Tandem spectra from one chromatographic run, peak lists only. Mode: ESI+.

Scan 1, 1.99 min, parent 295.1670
(86.0951,100),(120.0800,22),(129.1024,7),(132.0820,12),(136.0758,18),(147.1159,7),(166.0854,20),(175.1215,7),(177.1014,16),(182.0824,21),(248.1299,8),(250.1069,12),(272.1727,16),(295.1680,91)

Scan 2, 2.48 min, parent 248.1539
(86.0944,4),(119.0495,6),(120.0638,2),(129.1384,4),(155.1171,18),(202.0181,2),(207.0835,3),(210.0676,5),(225.0929,54),(226.0943,6),(227.1469,4),(229.2049,39),(230.2060,7),(248.1535,100)

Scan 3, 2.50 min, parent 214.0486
(111.0796,7),(121.0988,9),(125.9803,12),(137.1006,7),(170.1176,7),(175.1224,8),(182.0928,7),(186.1212,13),(188.9261,7),(196.9762,7),(204.1085,8),(207.1296,8),(209.9847,11),(214.0499,100)

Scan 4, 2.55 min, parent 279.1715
(86.0954,100),(87.0976,4),(120.0808,5),(166.0868,13),(232.0968,14),(279.1729,63)

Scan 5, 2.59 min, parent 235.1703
(79.0526,5),(86.0950,8),(107.0862,10),(117.0556,5),(119.0841,11),(120.0837,7),(133.1021,11),(135.1180,7),(173.1337,13),(175.1492,13),(179.0403,5),(191.1469,6),(202.0125,5),(235.1732,100)

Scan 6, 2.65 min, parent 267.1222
(86.0946,5),(99.0005,4),(134.0563,4),(146.0953,9),(159.1010,4),(173.0359,4),(192.0664,5),(192.1034,6),(194.0728,4),(220.1336,27),(230.1542,6),(248.1386,5),(259.0502,5),(267.1213,100)

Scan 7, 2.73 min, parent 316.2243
(84.0805,5),(86.0954,54),(104.0565,5),(120.0779,4),(130.0854,11),(132.1017,6),(157.1344,84),(172.1064,14),(183.1094,5),(185.1289,100),(186.1348,14),(201.1254,4),(245.1869,11),(314.2071,36)

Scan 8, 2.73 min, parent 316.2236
(84.0784,10),(86.0951,71),(87.0991,9),(120.0820,10),(130.0860,38),(132.1019,7),(157.1328,100),(172.1096,18),(185.1297,83),(186.1335,29),(245.1853,11),(297.1021,7),(314.2087,79),(314.7139,7)

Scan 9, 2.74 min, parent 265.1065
(93.0691,11),(120.0790,22),(130.0731,11),(147.0489,8),(166.0840,10),(166.1246,9),(181.0807,12),(190.1534,8),(199.0864,8),(220.0782,9),(247.2184,8),(248.0683,9),(249.1172,10),(265.1028,100)

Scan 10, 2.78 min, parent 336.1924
(86.0945,100),(110.0693,25),(114.0650,13),(120.0792,65),(132.0994,21),(165.0719,15),(166.0898,23),(175.1226,14),(205.0997,19),(223.1114,14),(290.1964,14),(302.1667,13),(334.1771,56),(336.1946,88)

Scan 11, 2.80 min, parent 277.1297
(82.0702,21),(87.0430,100),(105.0488,15),(116.0683,16),(120.0831,32),(147.1156,22),(168.0779,16),(175.1209,16),(194.1015,15),(202.1406,17),(204.9712,18),(229.0853,27),(243.0816,15),(247.1298,17)

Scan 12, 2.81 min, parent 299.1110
(86.0943,15),(144.0822,6),(195.1135,6),(201.1257,5),(202.0992,7),(203.0712,5),(218.0998,6),(223.1071,5),(255.1383,6),(280.1414,6),(288.2025,5),(297.1409,9),(297.2100,7),(299.1090,100)

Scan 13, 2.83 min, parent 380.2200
(86.0948,56),(116.0676,13),(120.0476,13),(120.0830,12),(129.1027,12),(142.1189,17),(166.0859,18),(187.1454,76),(197.1314,12),(215.1407,100),(216.1406,12),(217.0827,12),(267.1344,30),(378.2040,27)

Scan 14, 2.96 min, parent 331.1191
(86.0945,70),(116.0676,26),(120.0799,18),(123.0414,31),(149.0601,100),(161.0592,27),(170.0676,18),(201.1229,22),(212.1833,24),(227.1744,55),(299.0901,37),(313.1165,35),(329.1810,37),(331.1176,52)

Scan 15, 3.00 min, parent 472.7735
(86.0954,45),(120.0797,11),(169.1338,14),(175.1186,15),(197.1318,12),(228.1299,11),(242.1510,20),(243.1372,19),(355.2352,16),(370.2150,11),(428.2635,39),(470.2553,13),(470.2974,18),(472.7735,100)

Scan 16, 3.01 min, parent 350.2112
(86.0951,81),(120.0812,95),(130.0674,17),(157.1350,100),(166.0864,45),(185.1288,98),(186.1320,18),(188.0728,23),(191.1202,20),(219.1138,25),(251.1423,14),(341.6578,11),(348.1495,16),(348.1994,12)

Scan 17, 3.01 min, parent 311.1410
(96.0867,14),(120.0810,52),(129.1048,26),(136.0753,56),(142.1204,17),(168.1035,26),(234.1512,14),(265.2607,20),(279.1719,13),(283.1511,29),(306.8013,17),(309.0863,14),(309.1663,21),(311.1444,100)

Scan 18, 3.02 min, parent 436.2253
(86.0948,93),(120.0812,100),(136.0756,41),(185.1647,67),(186.1293,35),(267.1396,45),(272.0674,32),(348.1284,59),(420.1995,33),(429.2246,41),(434.1278,33),(434.2123,53),(434.2430,64),(436.2317,77)

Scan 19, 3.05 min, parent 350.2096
(86.0949,58),(120.0794,51),(123.0457,28),(157.1349,76),(166.0877,53),(181.0995,15),(185.0927,14),(185.1294,100),(255.1725,14),(348.1292,16),(348.1788,17),(348.2167,24),(348.7022,16),(350.2049,55)

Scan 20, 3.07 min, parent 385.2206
(84.0764,24),(86.0955,49),(136.0740,22),(163.1087,24),(182.0830,27),(194.0505,30),(241.1332,23),(299.1487,21),(347.1859,24),(369.2390,31),(376.1932,22),(380.8948,23),(383.1964,36),(385.2194,100)

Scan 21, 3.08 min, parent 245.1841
(84.0790,14),(86.0956,100),(95.0864,11),(107.0893,11),(132.0985,12),(137.0981,15),(161.0588,11),(162.1104,11),(163.1501,15),(184.0953,12),(191.1373,12),(209.1509,11),(212.1544,20),(245.1846,83)

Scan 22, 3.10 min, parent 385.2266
(86.0934,29),(116.0711,12),(157.1328,25),(181.0704,14),(181.0996,13),(233.1166,16),(284.1597,14),(307.1685,15),(361.7030,13),(365.1617,13),(366.1693,12),(383.2151,26),(383.7160,12),(385.2212,100)

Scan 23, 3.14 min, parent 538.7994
(86.0949,19),(120.0783,10),(136.0758,10),(185.1663,13),(201.1284,6),(213.1615,28),(217.1349,6),(233.1303,19),(402.2158,6),(432.7228,100),(433.2250,46),(433.7280,6),(536.3054,7),(538.8012,15)

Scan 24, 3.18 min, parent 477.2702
(84.0799,28),(86.0943,100),(120.0819,59),(129.1022,30),(187.1475,37),(215.1411,52),(229.1551,41),(263.1432,87),(362.2126,53),(363.2119,30),(466.7614,29),(475.2323,25),(475.2684,59),(477.2747,73)

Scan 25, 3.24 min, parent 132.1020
(86.0952,100),(87.0993,21),(109.0163,5),(122.0197,7),(123.0194,7),(132.1003,58)

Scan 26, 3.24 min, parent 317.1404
(86.0952,10),(107.0474,14),(133.0640,48),(134.0701,6),(145.0650,31),(161.0603,22),(175.0703,7),(187.0790,11),(196.0930,7),(235.1144,6),(239.1082,26),(263.1113,12),(281.1182,100),(282.1216,17)

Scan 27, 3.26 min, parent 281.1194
(86.0954,18),(107.0475,10),(113.0657,9),(133.0684,11),(145.0665,12),(161.0627,9),(186.1096,8),(236.1483,10),(239.1090,12),(247.1019,8),(249.7651,9),(263.1080,19),(279.1718,16),(281.1193,100)

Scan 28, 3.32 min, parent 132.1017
(86.0962,100),(87.0994,37),(113.9631,13),(132.1041,90)

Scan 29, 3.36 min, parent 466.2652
(86.0940,50),(110.0730,30),(120.0788,37),(132.0821,29),(159.0926,32),(175.1183,32),(185.1673,48),(201.1218,28),(213.1571,49),(255.1162,24),(284.1972,24),(464.2166,27),(464.2784,50),(466.2646,100)

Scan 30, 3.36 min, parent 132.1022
(81.0001,7),(86.0949,75),(87.0976,8),(92.8982,4),(132.0990,100)

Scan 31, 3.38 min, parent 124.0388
(78.0336,8),(100.9405,3),(124.0388,100)

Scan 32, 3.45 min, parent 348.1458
(132.1001,16),(173.0621,17),(191.0793,16),(209.1184,20),(209.9900,23),(267.1047,69),(295.0965,100),(313.1133,74),(314.1129,30),(325.0851,17),(333.1766,16),(346.1302,24),(346.1993,30),(348.1425,59)

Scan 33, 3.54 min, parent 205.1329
(98.9729,14),(140.0506,12),(149.0167,8),(156.0873,13),(160.1400,10),(161.0860,9),(163.1207,9),(166.0532,8),(171.1183,8),(185.0230,5),(186.1057,9),(186.9313,10),(189.1269,8),(205.1321,100)

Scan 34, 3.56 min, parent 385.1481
(86.0958,10),(120.0826,15),(166.0858,21),(181.0937,8),(185.1332,5),(201.1210,5),(255.0854,5),(294.1957,5),(366.1395,6),(366.2233,5),(383.1266,10),(383.2045,12),(383.2411,15),(385.1482,100)

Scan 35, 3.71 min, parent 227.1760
(86.0923,12),(119.0860,10),(138.1321,10),(143.9617,11),(147.0468,11),(154.1631,10),(159.0151,11),(186.0501,10),(195.1508,11),(197.1202,12),(212.0518,10),(214.0910,11),(216.1393,12),(227.1767,100)

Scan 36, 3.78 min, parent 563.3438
(86.0952,67),(120.0800,20),(129.1018,19),(272.1295,15),(272.1811,20),(474.2180,15),(499.2668,15),(516.2997,29),(560.2713,18),(560.3125,20),(561.2479,25),(561.2949,24),(561.8091,27),(563.3430,100)

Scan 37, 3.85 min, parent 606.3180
(86.0946,74),(120.0857,35),(125.0974,26),(143.1181,31),(167.0444,25),(171.1189,25),(206.1229,40),(331.1677,36),(359.1637,100),(589.2821,26),(603.2966,32),(604.2343,29),(604.3383,64),(606.3260,65)

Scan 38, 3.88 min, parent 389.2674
(86.0954,35),(104.0703,33),(155.0880,20),(156.0787,17),(172.0763,18),(217.0984,18),(229.1514,24),(243.1489,24),(252.1398,17),(371.2554,25),(386.7505,18),(387.1847,46),(387.2313,39),(389.2684,100)

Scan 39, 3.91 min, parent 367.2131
(217.1196,11),(218.8020,7),(234.1221,8),(253.0923,12),(294.3066,9),(320.1860,10),(347.1930,16),(347.2778,8),(362.8533,9),(365.1128,9),(365.1942,12),(365.2348,18),(365.2859,13),(367.2083,100)

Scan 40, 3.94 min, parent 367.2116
(107.0492,10),(116.0709,10),(150.0912,15),(183.9395,11),(197.0586,11),(270.1170,14),(282.1928,10),(307.6682,12),(334.1659,13),(348.1805,16),(349.1414,12),(365.1906,23),(365.2534,17),(367.2096,100)

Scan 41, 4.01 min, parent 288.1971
(83.0892,11),(153.0186,14),(156.1087,12),(164.9096,11),(169.0898,12),(184.0762,14),(188.1426,65),(196.9743,11),(213.0587,11),(222.0187,13),(248.0676,12),(268.0464,13),(271.1054,10),(288.1988,100)

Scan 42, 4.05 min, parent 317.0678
(93.0694,7),(156.0760,8),(177.0531,16),(203.0345,8),(255.1438,8),(269.0445,8),(274.0462,17),(299.1612,9),(301.7848,7),(302.0453,20),(303.0496,9),(307.1378,10),(315.1728,8),(317.0682,100)

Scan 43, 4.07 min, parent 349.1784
(167.0829,9),(212.1098,15),(224.1555,9),(229.1357,23),(253.0891,9),(257.1318,100),(258.1284,9),(273.1620,9),(285.1232,22),(303.1375,83),(304.1393,13),(320.1588,8),(329.2067,10),(339.1615,10)

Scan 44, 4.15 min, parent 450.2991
(87.0419,29),(88.0469,4),(105.0507,4),(110.0709,16),(156.0776,13),(173.0805,31),(404.2954,12),(405.2930,7),(413.1567,5),(430.2326,4),(447.8688,4),(448.1853,7),(448.2871,11),(450.2962,100)

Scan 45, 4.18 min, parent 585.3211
(120.0796,19),(129.1011,27),(136.0752,16),(199.1783,19),(220.0818,15),(245.1345,19),(343.1683,100),(479.2466,33),(479.7446,39),(539.3160,17),(582.2271,24),(583.3026,21),(583.3348,27),(583.3740,28)

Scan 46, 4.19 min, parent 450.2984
(87.0440,5),(110.0691,7),(156.0760,7),(173.0827,4),(197.0944,3),(217.1242,5),(404.2950,16),(405.2935,7),(406.3101,5),(432.2502,3),(433.2571,4),(448.2319,4),(448.2776,6),(450.2969,100)

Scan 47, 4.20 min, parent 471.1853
(86.0939,8),(156.0964,10),(215.1358,11),(408.7039,8),(430.1966,10),(451.3178,9),(453.1951,9),(456.2077,9),(468.3048,19),(468.7505,10),(469.1695,20),(469.2525,10),(469.3069,13),(471.1848,100)

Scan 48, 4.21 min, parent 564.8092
(86.0938,45),(102.0531,24),(120.0799,94),(121.0825,24),(175.1189,20),(185.1138,21),(258.1093,18),(278.0861,17),(562.2621,21),(562.3112,29),(562.3464,44),(563.0261,22),(563.2875,26),(564.8114,100)

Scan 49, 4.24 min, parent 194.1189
(111.0419,9),(135.0448,19),(150.9821,10),(161.0650,7),(171.9880,6),(178.1605,10),(183.0801,14),(192.1304,15),(194.1196,100)

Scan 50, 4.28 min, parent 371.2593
(123.1153,17),(157.1003,18),(177.1299,17),(245.1559,15),(303.1595,15),(305.2095,16),(333.2036,27),(341.0940,20),(353.2470,49),(354.2542,45),(355.2545,17),(369.2330,33),(369.2739,16),(371.2553,100)

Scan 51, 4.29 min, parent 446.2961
(86.0950,30),(95.0840,17),(120.0829,26),(133.0314,26),(136.0670,21),(150.0595,18),(213.0931,18),(375.8999,16),(404.2874,40),(414.7538,18),(443.7309,22),(444.3047,34),(444.3544,100),(446.2946,63)

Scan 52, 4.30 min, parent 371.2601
(120.0818,16),(157.1085,34),(159.1161,26),(161.1306,16),(167.0906,19),(169.0982,18),(211.1309,17),(211.1828,23),(273.1245,21),(341.2546,19),(353.2604,29),(354.1705,18),(369.2256,29),(371.2556,100)

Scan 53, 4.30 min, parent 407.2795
(194.1209,31),(241.1262,28),(243.1351,24),(279.0418,21),(353.2512,100),(369.2472,45),(370.2508,35),(371.2610,56),(372.2662,51),(387.2560,31),(388.2629,31),(389.2786,28),(405.2667,65),(407.2746,23)

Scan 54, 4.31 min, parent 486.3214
(138.0603,14),(173.1322,24),(183.1165,18),(185.0954,16),(185.1372,14),(227.1733,14),(339.1983,14),(359.1641,19),(467.1685,15),(471.2093,14),(483.3422,21),(484.2829,38),(484.3235,26),(486.3178,100)

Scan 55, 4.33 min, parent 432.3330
(118.0870,100),(137.0564,12),(174.0523,12),(196.0829,11),(215.1846,11),(223.0943,16),(293.2127,15),(319.2415,14),(328.1118,11),(411.1305,14),(414.2254,13),(429.6630,11),(430.2512,10),(432.3340,95)

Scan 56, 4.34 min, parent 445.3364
(107.0828,64),(129.0679,44),(159.1181,60),(173.1298,81),(216.1719,45),(221.1535,57),(225.0927,52),(299.2381,45),(372.2668,62),(410.3212,46),(427.3203,50),(439.2374,46),(443.2489,52),(445.3363,100)

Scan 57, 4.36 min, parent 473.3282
(84.0798,78),(95.0842,37),(130.0880,33),(133.1012,38),(145.1018,88),(157.1027,46),(173.1314,35),(185.1296,32),(213.1263,32),(345.1447,57),(455.3204,72),(456.3343,33),(471.2814,41),(473.3328,100)

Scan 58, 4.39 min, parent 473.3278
(147.1123,48),(157.1005,49),(159.1185,100),(161.1292,44),(171.1120,47),(172.1225,44),(180.1043,49),(249.1490,49),(345.1472,97),(346.1500,68),(409.3099,54),(455.3062,72),(470.7587,44),(471.2250,54)

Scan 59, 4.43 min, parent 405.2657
(112.1153,49),(147.1147,78),(212.1799,46),(329.8611,43),(335.2427,47),(345.1731,50),(351.2377,43),(369.2385,45),(371.2662,51),(372.2731,55),(387.2548,100),(389.2748,49),(403.1636,47),(403.2663,47)

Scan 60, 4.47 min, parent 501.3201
(132.1022,34),(159.1201,28),(173.1384,28),(176.1513,31),(189.1286,48),(229.1635,33),(420.3015,29),(447.3029,27),(465.3008,39),(483.3017,59),(487.2955,27),(498.2928,39),(499.2898,50),(501.3158,100)

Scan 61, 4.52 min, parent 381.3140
(156.0709,9),(164.9929,9),(229.2025,11),(313.1989,8),(333.1956,12),(345.2984,15),(346.2776,10),(361.2229,9),(362.2018,13),(363.3003,23),(379.1743,22),(379.2501,12),(379.2929,12),(381.3185,100)

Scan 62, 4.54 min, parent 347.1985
(81.0685,12),(93.0677,14),(161.1363,12),(187.1339,11),(242.1433,15),(245.1302,40),(257.1641,34),(258.1689,12),(301.1582,43),(302.1567,29),(313.2194,26),(314.1558,13),(324.6584,13),(347.2003,100)

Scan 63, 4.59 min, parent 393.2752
(123.0782,9),(147.0808,9),(147.1243,9),(161.1310,12),(163.0805,10),(169.1032,9),(192.1121,9),(199.1281,9),(201.0863,13),(216.1037,12),(375.2718,33),(391.2025,17),(391.2631,26),(393.2754,100)

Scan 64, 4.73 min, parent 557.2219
(86.0964,11),(147.1145,10),(169.1382,11),(171.1103,10),(173.1332,9),(187.1525,10),(228.1361,9),(411.2992,10),(421.2213,10),(431.2602,11),(442.2694,23),(555.2219,13),(555.3075,13),(557.2212,100)

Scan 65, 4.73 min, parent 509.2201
(120.0673,14),(131.0847,14),(153.1323,16),(157.0984,15),(179.0787,14),(185.1337,14),(409.2762,14),(411.2550,85),(412.2592,52),(429.2614,100),(430.2629,22),(506.3270,21),(507.2503,14),(509.2200,22)

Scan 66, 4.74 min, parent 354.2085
(129.0706,7),(226.0878,6),(243.7795,5),(255.2113,5),(271.1579,6),(297.1825,5),(327.1265,5),(332.1739,5),(333.1614,5),(334.2387,5),(338.2307,5),(339.1852,6),(352.2263,7),(354.2102,100)

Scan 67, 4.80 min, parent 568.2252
(393.2093,32),(394.2157,11),(411.2221,63),(412.2268,20),(429.2323,49),(430.2389,14),(447.2435,28),(448.2448,9),(491.1818,9),(509.1888,10),(527.2004,97),(528.2006,22),(545.2100,100),(546.2130,29)

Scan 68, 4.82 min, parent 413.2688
(119.0846,7),(133.0476,3),(194.0862,4),(207.2112,3),(227.1816,4),(268.1376,4),(276.0978,5),(283.2451,4),(296.2440,4),(314.1891,4),(379.2473,3),(397.3050,4),(411.1870,4),(413.2695,100)

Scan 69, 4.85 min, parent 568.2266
(393.2118,40),(394.2110,11),(411.2214,57),(412.2271,15),(429.2336,38),(430.2279,15),(447.2452,26),(448.2477,15),(465.2528,13),(509.1875,19),(527.1992,92),(528.2003,23),(545.2112,100),(546.2094,26)

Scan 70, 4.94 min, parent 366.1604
(85.0986,5),(94.0667,6),(124.0747,5),(134.0404,4),(161.1336,4),(182.0506,56),(194.0504,15),(201.1281,5),(250.1153,100),(251.1163,13),(269.0831,5),(312.0694,4),(351.2112,4),(366.1617,83)

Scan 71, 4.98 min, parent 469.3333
(119.0881,34),(121.1000,20),(145.1030,23),(157.1052,20),(159.1204,20),(171.1175,28),(175.1497,23),(199.1469,27),(217.1627,26),(408.1949,25),(433.3098,30),(451.3139,41),(452.3273,22),(469.3288,100)

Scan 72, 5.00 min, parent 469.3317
(121.1012,17),(157.1019,18),(161.1327,21),(171.1173,16),(175.1499,29),(187.1511,15),(189.1266,22),(199.1488,17),(207.1747,14),(213.1622,21),(345.2485,19),(423.3310,19),(451.3251,25),(469.3281,100)

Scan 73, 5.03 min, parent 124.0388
(80.0377,3),(80.0492,3),(90.9475,4),(124.0392,100)

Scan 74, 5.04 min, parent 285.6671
(190.1228,23),(206.1177,27),(215.1210,65),(224.1262,68),(233.1307,90),(242.1345,100),(245.1403,29),(251.1447,51),(254.1550,25),(260.1482,95),(263.1549,50),(272.1568,77),(274.1596,36),(284.1409,21)

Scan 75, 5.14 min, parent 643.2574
(159.0887,4),(201.0879,3),(270.1837,3),(367.1282,3),(385.1525,5),(499.3186,3),(581.7377,4),(603.2713,5),(609.3137,3),(610.3234,4),(622.3738,4),(623.3768,5),(641.2745,5),(643.2591,100)

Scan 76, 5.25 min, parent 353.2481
(138.1359,38),(143.0889,55),(157.1013,61),(209.1343,33),(238.1948,35),(253.1612,45),(259.1649,57),(269.1899,31),(271.1656,40),(310.1738,47),(321.6686,35),(335.2438,33),(351.2158,70),(353.2429,100)

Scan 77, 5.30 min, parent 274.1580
(97.0970,16),(109.1021,21),(131.9747,15),(144.0647,17),(197.1124,17),(224.1264,100),(232.1093,16),(237.1515,37),(250.1286,17),(255.1581,16),(259.1729,53),(263.1562,23),(272.1586,42),(272.2660,16)

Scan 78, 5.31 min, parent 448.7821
(133.1008,20),(147.1159,22),(159.1144,20),(335.2453,21),(389.2653,34),(401.2498,31),(419.2679,21),(429.2331,44),(429.3359,22),(437.2733,27),(437.7777,56),(446.2791,100),(446.7840,45),(447.2460,91)

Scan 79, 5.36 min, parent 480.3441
(110.0732,7),(119.0834,5),(149.0602,5),(156.0759,10),(287.2029,6),(335.1561,4),(339.2803,5),(434.3341,6),(462.2112,4),(466.3346,4),(473.3156,4),(478.3022,6),(478.3539,9),(480.3426,100)

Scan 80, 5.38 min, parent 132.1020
(86.0955,71),(132.1027,100)

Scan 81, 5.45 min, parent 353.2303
(102.0940,11),(155.0870,11),(222.1417,11),(226.1486,12),(310.2782,14),(319.2166,12),(321.1783,11),(322.1679,17),(336.2855,12),(342.7550,15),(351.0962,12),(351.1578,14),(351.2060,21),(353.2305,100)

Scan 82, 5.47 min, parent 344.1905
(81.0683,27),(155.1454,35),(162.1009,18),(222.1907,51),(239.1495,61),(244.2185,14),(255.1442,14),(256.1438,15),(311.1651,23),(324.2520,15),(326.1795,16),(326.2662,14),(342.2444,14),(344.1930,100)

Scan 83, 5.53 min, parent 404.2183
(109.1002,28),(247.1704,16),(259.1706,15),(351.2407,15),(353.2485,27),(359.2667,16),(369.2339,16),(371.2648,19),(372.2844,15),(384.3309,27),(387.2488,18),(387.2783,23),(402.2350,16),(404.2183,100)

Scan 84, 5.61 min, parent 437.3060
(86.0997,10),(144.0934,9),(157.1024,15),(159.1165,21),(170.1086,14),(173.1382,11),(187.1524,8),(189.1607,10),(301.1775,8),(317.0681,8),(417.3275,9),(419.2191,8),(430.2124,8),(437.3091,100)

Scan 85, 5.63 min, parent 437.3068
(97.0247,19),(144.0975,19),(161.1321,19),(171.1223,26),(189.1677,30),(201.1661,34),(295.2464,18),(348.7267,19),(385.4362,19),(418.2534,22),(418.2834,24),(419.2891,44),(435.2845,20),(437.3010,100)

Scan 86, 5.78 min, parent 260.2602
(131.0683,6),(149.0090,8),(161.0973,6),(173.1104,10),(212.2182,7),(224.2391,15),(225.2360,6),(229.0756,8),(242.2183,8),(242.2431,31),(243.2646,9),(252.1603,6),(257.1476,7),(260.2613,100)

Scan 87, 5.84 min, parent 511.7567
(161.1293,7),(185.0159,6),(219.0245,6),(261.0272,6),(481.0838,9),(482.0898,7),(483.0884,7),(491.2401,12),(491.7402,10),(500.2489,100),(500.7487,52),(501.2545,14),(501.7460,6),(509.3342,12)

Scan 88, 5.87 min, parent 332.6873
(119.0872,29),(124.9918,26),(145.1019,22),(183.0291,20),(206.1207,20),(271.1499,84),(272.1451,25),(280.1534,100),(281.1550,18),(286.2047,19),(309.6749,62),(310.1695,27),(321.1802,68),(321.6838,52)

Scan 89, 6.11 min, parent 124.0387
(78.0316,3),(124.0383,100)

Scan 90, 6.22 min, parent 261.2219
(79.0534,8),(81.0670,10),(91.0547,8),(93.0693,7),(98.1030,12),(135.1155,8),(147.1231,7),(161.1252,8),(184.1792,9),(191.1548,11),(222.0923,7),(231.1351,9),(243.2162,17),(261.2248,100)

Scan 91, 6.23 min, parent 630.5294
(95.0890,5),(279.2303,17),(297.2506,9),(298.2745,9),(315.2560,9),(316.2868,100),(317.2891,16),(594.3099,6),(604.2970,7),(611.4918,10),(628.8607,5)

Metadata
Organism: Mus musculus
MS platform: maXis
Treatment: normal chow diet
Time: 6 months
Antibiotics: none
Health: no IgA
Material: feces
Genotype: Iga knockout
Strain: C57Bl/6
Extract: ethanol-water (9:1)
Method: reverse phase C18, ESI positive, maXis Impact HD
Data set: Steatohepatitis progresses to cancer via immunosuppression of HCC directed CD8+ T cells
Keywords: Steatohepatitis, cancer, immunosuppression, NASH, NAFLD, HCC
